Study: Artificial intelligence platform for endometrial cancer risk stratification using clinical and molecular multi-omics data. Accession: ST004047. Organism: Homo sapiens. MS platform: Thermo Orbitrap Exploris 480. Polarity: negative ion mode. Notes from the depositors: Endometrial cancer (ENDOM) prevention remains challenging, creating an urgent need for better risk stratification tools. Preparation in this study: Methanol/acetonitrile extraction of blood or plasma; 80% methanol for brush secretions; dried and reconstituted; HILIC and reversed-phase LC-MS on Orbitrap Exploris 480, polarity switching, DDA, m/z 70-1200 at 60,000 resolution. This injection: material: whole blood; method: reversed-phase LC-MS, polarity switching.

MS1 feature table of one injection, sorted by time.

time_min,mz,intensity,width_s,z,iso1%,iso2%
0.85,293.049,1.6e6,3,-,-,-
0.85,703.047,1.4e6,11,-,-,-
0.85,985.173,1.4e6,5,-,-,-
0.85,223.070,1.2e6,10,-,-,-
0.85,285.049,1.2e6,11,-,-,-
0.85,148.044,1.1e6,15,-,-,-
0.85,417.988,7.4e5,6,-,-,-
0.85,259.130,6.9e5,7,-,-,-
0.85,185.093,6.8e5,12,-,-,-
0.85,208.974,6.7e5,4,-,-,-
0.86,731.038,6.8e6,12,1,23,10
0.86,687.075,6.7e6,6,1,29,-
0.86,709.057,6.3e6,10,1,25,15
0.86,269.075,6.3e6,15,-,-,-
0.86,715.066,6.3e6,9,1,21,-
0.86,225.086,6.2e6,13,-,-,-
0.86,753.021,5.3e6,21,-,-,-
0.86,203.104,5.0e6,9,-,-,-
0.86,388.977,3.1e6,30,-,-,-
0.86,152.978,3.1e6,3,-,-,-
0.86,159.114,2.8e6,8,-,-,-
0.86,768.995,2.6e6,20,-,-,-
0.86,374.007,2.6e6,25,-,-,-
0.86,747.011,2.5e6,19,-,-,-
0.86,162.996,2.5e6,3,-,-,-
0.86,72.772,1.7e6,11,-,-,-
0.86,1007.155,1.4e6,3,-,-,-
0.86,826.954,1.4e6,11,-,-,-
0.86,264.934,1.2e6,5,-,-,-
0.86,492.962,1.2e6,6,-,-,-
0.86,157.098,1.2e6,12,-,-,-
0.86,161.046,1.1e6,4,-,-,-
0.86,171.078,8.8e5,15,-,-,-
0.86,72.770,8.0e5,13,-,-,-
0.86,870.936,7.9e5,9,-,-,-
0.86,249.994,7.5e5,3,-,-,-
0.86,415.006,6.3e5,7,-,-,-
0.87,160.999,7.3e6,3,-,-,-
0.87,185.043,3.8e6,3,-,-,-
0.87,810.980,3.0e6,5,1,38,27
0.87,131.035,2.3e6,2,-,-,-
0.87,725.030,2.2e6,11,-,-,-
0.87,131.013,2.1e6,7,-,-,-
0.87,366.996,1.6e6,15,-,-,-
0.87,256.117,1.1e6,3,-,-,-
0.87,189.088,9.4e5,6,-,-,-
0.87,229.083,9.1e5,7,-,-,-
0.87,211.070,7.7e5,9,-,-,-
0.87,234.868,7.0e5,4,-,-,-
0.88,358.033,5.7e6,24,-,-,-
0.88,129.017,3.6e6,6,-,-,-
0.88,469.044,3.5e6,7,-,-,-
0.88,433.026,2.2e6,3,-,-,-
0.88,527.002,1.8e6,11,-,-,-
0.88,485.018,1.7e6,8,-,-,-
0.88,505.988,1.6e6,5,-,-,-
0.88,795.006,1.5e6,9,-,-,-
0.88,476.987,1.3e6,7,-,-,-
0.88,87.045,1.1e6,3,-,-,-
0.88,534.946,9.1e5,3,-,-,-
0.88,356.992,7.5e5,11,-,-,-
0.88,1067.094,7.4e5,7,-,-,-
0.90,227.054,3.0e6,3,-,-,-
0.90,694.086,1.7e6,9,-,-,-
0.90,256.080,1.7e6,3,-,-,-
0.90,98.956,1.2e6,17,-,-,-
0.90,748.012,8.8e5,14,-,-,-
0.90,102.056,7.1e5,7,-,-,-
0.91,426.022,4.7e6,11,-,-,-
0.91,737.047,4.3e6,22,-,-,-
0.91,253.030,4.0e6,11,-,-,-
0.91,175.014,2.9e6,3,-,-,-
0.91,230.065,1.3e6,7,-,-,-
0.91,555.025,1.1e6,5,-,-,-
0.91,241.059,1.0e6,10,-,-,-
0.91,283.041,8.8e5,9,-,-,-
0.91,514.963,8.1e5,9,-,-,-
0.91,527.970,7.9e5,5,-,-,-
0.91,368.948,7.9e5,7,-,-,-
0.91,226.069,7.9e5,7,-,-,-
0.91,104.035,7.5e5,8,-,-,-
0.91,591.991,7.4e5,9,-,-,-
0.91,226.089,6.8e5,15,-,-,-
0.91,570.923,6.6e5,6,-,-,-
0.91,828.952,6.5e5,5,-,-,-
0.92,329.030,5.8e6,11,1,14,-
0.92,114.056,4.1e6,5,-,-,-
0.92,228.085,4.0e6,9,-,-,-
0.92,199.059,3.1e6,3,-,-,-
0.92,123.545,2.5e6,3,-,-,-
0.92,496.991,1.9e6,10,-,-,-
0.92,359.034,1.2e6,21,-,-,-
0.92,551.046,1.0e6,6,-,-,-
0.92,395.055,9.0e5,6,-,-,-
0.92,240.973,8.8e5,5,-,-,-
0.92,567.019,8.6e5,5,-,-,-
0.92,105.019,8.2e5,7,-,-,-
0.92,88.988,8.0e5,9,-,-,-
0.92,200.054,7.9e5,11,-,-,-
0.92,341.000,7.6e5,7,-,-,-
